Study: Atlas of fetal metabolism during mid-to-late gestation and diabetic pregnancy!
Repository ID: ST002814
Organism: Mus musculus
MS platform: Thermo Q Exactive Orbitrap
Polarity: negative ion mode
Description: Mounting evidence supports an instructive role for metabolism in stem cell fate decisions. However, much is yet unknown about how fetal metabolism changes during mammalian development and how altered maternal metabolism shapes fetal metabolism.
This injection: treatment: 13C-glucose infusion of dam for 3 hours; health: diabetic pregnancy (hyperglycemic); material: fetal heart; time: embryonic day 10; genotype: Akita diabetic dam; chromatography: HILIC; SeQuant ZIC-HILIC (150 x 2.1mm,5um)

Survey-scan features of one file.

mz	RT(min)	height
167.0125	6.30	1.1e5
158.1177	6.30	9.2e4
99.0440	6.30	7.9e4
203.1032	6.30	7.3e4
336.0603	6.30	7.3e4
160.0970	6.30	7.2e4
323.0983	6.30	6.3e4
383.2033	6.30	6.0e4
225.0376	6.30	5.8e4
348.0869	6.30	5.7e4
146.0812	6.30	5.4e4
135.0232	6.30	5.4e4
83.0126	6.30	4.4e4
175.0605	6.30	3.9e4
206.1027	6.30	3.4e4
178.1080	6.30	3.4e4
204.0874	6.30	3.3e4
201.0873	6.30	3.1e4
544.3084	6.30	3.1e4
362.0778	6.30	2.9e4
254.0894	6.30	2.6e4
428.1046	6.30	2.2e4
206.0091	6.30	2.1e4
97.0259	6.30	2.1e4
263.0773	6.30	1.7e4
256.0858	6.30	1.6e4
356.1199	6.30	1.4e4
138.0389	6.35	2.6e5
327.1594	6.35	1.0e5
185.0060	6.35	9.9e4
283.0298	6.35	8.1e4
205.0711	6.35	7.3e4
171.9993	6.35	6.2e4
360.1303	6.35	5.1e4
290.0686	6.35	3.6e4
406.1831	6.35	3.4e4
416.1409	6.35	3.3e4
174.9915	6.35	2.0e4
296.1349	6.35	1.6e4
182.0451	6.35	1.4e4
372.1146	6.41	3.4e5
164.0378	6.41	3.4e5
236.0773	6.41	2.3e5
203.0920	6.41	1.6e5
410.1780	6.41	1.1e5
155.9928	6.41	1.0e5
96.9763	6.41	9.1e4
401.1235	6.41	8.5e4
90.9701	6.41	8.1e4
361.0071	6.41	6.7e4
243.0273	6.41	5.9e4
353.1564	6.41	5.4e4
338.0038	6.41	5.1e4
344.1018	6.41	4.9e4
224.9989	6.41	4.1e4
347.0583	6.41	3.8e4
159.0402	6.41	3.6e4
198.0764	6.41	3.1e4
349.1616	6.41	2.8e4
135.0382	6.41	2.3e4
175.0240	6.41	2.1e4
360.0108	6.41	1.8e4
269.2122	6.41	1.5e4
315.0931	6.47	1.8e5
111.0188	6.47	1.7e5
362.1028	6.47	1.7e5
245.1141	6.47	1.3e5
135.0106	6.47	7.6e4
299.0732	6.47	7.0e4
166.0171	6.47	4.1e4
88.0028	6.47	4.1e4
383.1137	6.47	3.8e4
211.0390	6.47	3.6e4
195.0743	6.47	3.5e4
218.0666	6.47	3.1e4
321.1134	6.47	2.5e4
207.0506	6.47	2.3e4
253.0929	6.47	2.3e4
158.0451	6.47	2.2e4
224.0561	6.47	2.1e4
242.0514	6.47	2.0e4
194.0452	6.47	1.9e4
121.0432	6.47	1.7e4
143.0114	6.47	1.5e4
103.0137	6.47	1.3e4
103.0025	6.52	3.2e5
133.0132	6.52	2.7e5
190.0139	6.52	2.2e5
334.9915	6.52	1.3e5
400.1095	6.52	6.6e4
122.9664	6.52	6.3e4
343.0883	6.52	3.2e4
188.9387	6.52	2.8e4
418.0284	6.52	2.3e4
140.9771	6.52	2.3e4
377.1420	6.52	1.8e4
134.9721	6.52	1.8e4
308.9952	6.58	2.0e5
102.0549	6.58	2.0e5
76.9688	6.58	1.3e5
323.0789	6.58	1.1e5
404.1060	6.58	7.2e4
184.9675	6.58	6.7e4
157.0108	6.58	4.8e4
333.9952	6.58	3.7e4
482.1277	6.58	3.5e4
123.9010	6.58	3.1e4
156.9423	6.58	3.0e4
86.0361	6.58	2.8e4
184.9688	6.58	2.5e4
134.9601	6.58	2.0e4
152.0344	6.58	1.5e4
331.0532	6.63	2.5e5
182.9920	6.63	1.1e5
189.0022	6.63	9.2e4
135.0466	6.63	8.8e4
207.0292	6.63	6.3e4
455.0804	6.63	5.6e4
182.9392	6.63	4.9e4
301.0425	6.63	4.2e4
182.9453	6.63	4.0e4
378.1088	6.63	3.9e4
135.0174	6.63	3.7e4
133.0172	6.63	3.2e4
246.9614	6.63	3.2e4
340.9862	6.63	3.1e4
191.0341	6.63	2.3e4
196.0606	6.63	2.3e4
184.9264	6.63	1.6e4
74.9926	6.63	1.5e4
325.0946	6.68	3.0e5
279.0530	6.68	1.7e5
413.0716	6.68	1.6e5
211.0008	6.68	1.5e5
316.0037	6.68	1.5e5
318.0016	6.68	1.4e5
182.9369	6.68	1.2e5
135.0234	6.68	9.4e4
324.0982	6.68	7.6e4
359.0480	6.68	7.4e4
140.9182	6.68	7.1e4
254.6978	6.68	4.9e4
808.1188	6.68	4.9e4
346.1178	6.68	4.3e4
232.0360	6.68	4.1e4
456.1309	6.68	3.5e4
284.1000	6.68	1.9e4
246.9471	6.74	3.0e5
254.8820	6.74	2.0e5
252.8840	6.74	1.8e5
187.0911	6.74	1.6e5
135.0121	6.74	1.4e5
317.1088	6.74	1.3e5
214.9555	6.74	9.8e4
166.0610	6.74	8.9e4
135.0441	6.74	8.8e4
122.0712	6.74	8.1e4
271.0672	6.74	7.8e4
166.9972	6.74	7.1e4
142.9162	6.74	6.5e4
295.0544	6.74	6.1e4
333.0687	6.74	5.9e4
345.1038	6.74	5.9e4
210.0039	6.74	5.8e4
331.1150	6.74	5.5e4
403.5554	6.74	5.3e4
184.0812	6.74	5.3e4
254.9807	6.74	4.1e4
248.9451	6.79	3.4e5
80.9156	6.79	3.2e5
78.9176	6.79	2.8e5
168.0176	6.79	1.5e5
288.9929	6.79	1.5e5
290.9909	6.79	1.3e5
137.0330	6.79	1.3e5
303.0019	6.79	1.1e5
267.0182	6.79	7.3e4
110.9746	6.79	7.1e4
196.0738	6.79	6.9e4
181.0247	6.79	5.1e4
292.0044	6.79	4.9e4
279.0041	6.79	4.6e4
202.9971	6.84	2.1e5
411.0825	6.84	2.0e5
316.9808	6.84	1.1e5
139.0138	6.84	1.0e5
320.0769	6.84	1.0e5
135.0704	6.84	9.7e4
269.0151	6.84	8.7e4
183.0295	6.84	8.1e4
204.9944	6.84	6.9e4
252.0722	6.84	6.8e4
96.9555	6.84	6.8e4
132.9532	6.84	6.6e4
362.0272	6.84	5.7e4
217.1078	6.84	5.3e4
160.0242	6.84	5.1e4
96.9635	6.84	4.8e4
163.0019	6.84	4.5e4
130.8881	6.90	3.4e5
406.1288	6.90	2.8e5
128.8910	6.90	2.7e5
329.9224	6.90	2.5e5
304.0158	6.90	2.4e5
146.8656	6.90	2.2e5
196.0642	6.90	2.2e5
144.8686	6.90	2.1e5
284.0491	6.90	2.1e5
232.9244	6.90	1.9e5
320.0921	6.90	1.8e5
211.9308	6.90	1.8e5
258.9210	6.90	1.8e5
150.8856	6.90	1.7e5
572.0798	6.90	1.7e5
291.0658	6.90	1.5e5
336.8985	6.90	1.4e5
138.8744	6.90	1.4e5
136.8764	6.90	1.4e5
282.1194	6.90	1.4e5
249.0619	6.90	1.3e5
222.0649	6.90	1.3e5
363.0227	6.90	1.3e5
313.0404	6.90	1.2e5
287.9119	6.90	1.2e5
132.8853	6.90	1.2e5
238.0069	6.90	1.1e5
346.8910	6.90	1.1e5
110.8978	6.90	9.2e4
207.0675	6.90	9.2e4
378.0820	6.90	9.1e4
406.9023	6.90	8.6e4
96.9771	6.90	8.4e4
390.8858	6.90	8.3e4
96.9813	6.90	7.8e4
361.9746	6.90	7.3e4
330.0608	6.90	7.0e4
96.9619	6.90	7.0e4
203.0556	6.90	6.9e4
148.8628	6.90	6.6e4
188.0671	6.90	6.5e4
178.0712	6.90	6.1e4
255.0818	6.90	6.1e4
236.9628	6.90	5.9e4
132.8668	6.90	5.9e4
349.0167	6.90	5.3e4
348.0872	6.90	4.1e4
226.9960	6.90	3.6e4
283.0299	6.95	3.2e5
198.9536	6.95	2.4e5
263.0749	6.95	2.4e5
218.9404	6.95	2.2e5
311.9119	6.95	2.0e5
195.0098	6.95	2.0e5
283.1140	6.95	2.0e5
306.0128	6.95	2.0e5
160.0606	6.95	2.0e5
72.9419	6.95	1.9e5
176.0557	6.95	1.7e5
152.8827	6.95	1.6e5
74.0235	6.95	1.6e5
220.9373	6.95	1.6e5
321.0491	6.95	1.6e5
250.0503	6.95	1.6e5
189.0874	6.95	1.5e5
214.0484	6.95	1.4e5
72.0079	6.95	1.4e5
254.9386	6.95	1.4e5
202.0106	6.95	1.3e5
316.0803	6.95	1.3e5
276.9317	6.95	1.3e5
114.0297	6.95	1.2e5
318.0106	6.95	1.2e5
361.0069	6.95	1.2e5
363.9712	6.95	1.1e5
273.1013	6.95	1.1e5
229.0827	6.95	1.1e5
70.9448	6.95	1.1e5
347.1029	6.95	1.1e5
260.0646	6.95	1.0e5
234.9308	6.95	1.0e5
212.9278	6.95	1.0e5
265.0719	6.95	1.0e5
108.9008	6.95	9.7e4
211.9731	6.95	9.4e4
358.1256	6.95	9.2e4
210.8416	6.95	9.0e4
346.0713	6.95	8.4e4
249.0475	6.95	8.1e4
251.0539	6.95	8.0e4
282.0338	6.95	7.9e4
188.0922	6.95	7.9e4
213.9705	6.95	7.7e4
268.8013	6.95	6.4e4
100.9699	6.95	6.3e4
154.8798	6.95	6.2e4
200.0040	6.95	6.0e4
74.9389	6.95	5.9e4
191.0664	6.95	5.8e4
650.1391	6.95	5.3e4
98.9394	6.95	5.2e4
417.1794	6.95	5.2e4
208.8448	6.95	4.9e4
242.1032	6.95	4.8e4
229.0713	6.95	4.7e4
211.0826	6.95	4.0e4
134.8640	6.95	3.7e4
108.9363	6.95	3.3e4
139.9835	7.00	3.4e5
242.0338	7.00	3.2e5
176.0088	7.00	3.1e5
326.0647	7.00	3.1e5
181.0281	7.00	2.7e5
130.9562	7.00	2.0e5
256.1134	7.00	1.9e5
253.1033	7.00	1.7e5
290.0886	7.00	1.6e5
215.1155	7.00	1.6e5
289.0800	7.00	1.4e5
344.0750	7.00	1.3e5
292.0897	7.00	1.3e5
325.0266	7.00	1.3e5
328.0619	7.00	1.1e5
171.0655	7.00	1.1e5
311.1087	7.00	1.1e5
178.0058	7.00	1.1e5
227.9508	7.00	9.5e4
98.9918	7.00	9.5e4
209.0295	7.00	7.5e4
289.0502	7.00	7.5e4
160.8411	7.00	5.9e4
229.9478	7.00	5.7e4
162.8382	7.00	5.2e4
201.0166	7.00	5.0e4
172.8294	7.00	4.8e4
285.0377	7.00	4.4e4
256.0495	7.00	4.3e4
216.0873	7.00	4.3e4
231.0870	7.00	3.6e4
216.0303	7.05	2.6e5
267.0005	7.05	2.2e5
177.0397	7.05	1.8e5
87.0075	7.05	1.6e5
298.0284	7.05	1.6e5
96.9430	7.05	1.4e5
184.0607	7.05	1.4e5
239.0771	7.05	1.2e5
216.0506	7.05	1.1e5
170.8325	7.05	1.1e5
157.0246	7.05	9.3e4
134.8936	7.05	9.0e4
261.9923	7.05	8.6e4
102.0184	7.05	8.4e4
172.0396	7.05	8.3e4
192.0506	7.05	7.8e4
168.8354	7.05	7.8e4
217.0713	7.05	7.0e4
142.0499	7.05	6.4e4
306.1001	7.05	5.9e4
171.0768	7.05	4.5e4
369.1209	7.05	3.4e4
189.0761	7.10	3.2e5
201.0706	7.10	2.9e5
265.0024	7.10	2.1e5
298.1144	7.10	1.5e5
198.0606	7.10	1.4e5
197.8073	7.10	1.3e5
214.9476	7.10	1.2e5
352.0277	7.10	1.2e5
179.0343	7.10	1.1e5
195.8102	7.10	1.1e5
195.0209	7.10	1.0e5
147.0401	7.10	9.7e4
96.9793	7.10	8.8e4
262.9872	7.10	8.6e4
263.9903	7.10	8.0e4
193.0018	7.10	8.0e4
409.9863	7.10	5.6e4
503.1598	7.10	4.2e4
350.0307	7.15	1.7e5
391.1094	7.15	1.5e5
215.0413	7.15	1.4e5
376.0663	7.15	1.4e5
403.0537	7.15	1.2e5
161.0082	7.15	1.2e5
199.8046	7.15	7.1e4
395.0122	7.15	6.9e4
206.0091	7.15	6.5e4
216.9449	7.15	4.2e4
220.9654	7.15	4.1e4
349.0717	7.15	3.3e4
375.1147	7.21	1.6e5
382.1036	7.21	1.6e5
195.1222	7.21	1.4e5
399.0947	7.21	1.4e5
215.0673	7.21	1.2e5
347.0749	7.21	1.1e5
377.0020	7.21	1.1e5
195.0811	7.21	9.3e4
138.0186	7.21	8.6e4
195.0149	7.21	7.7e4
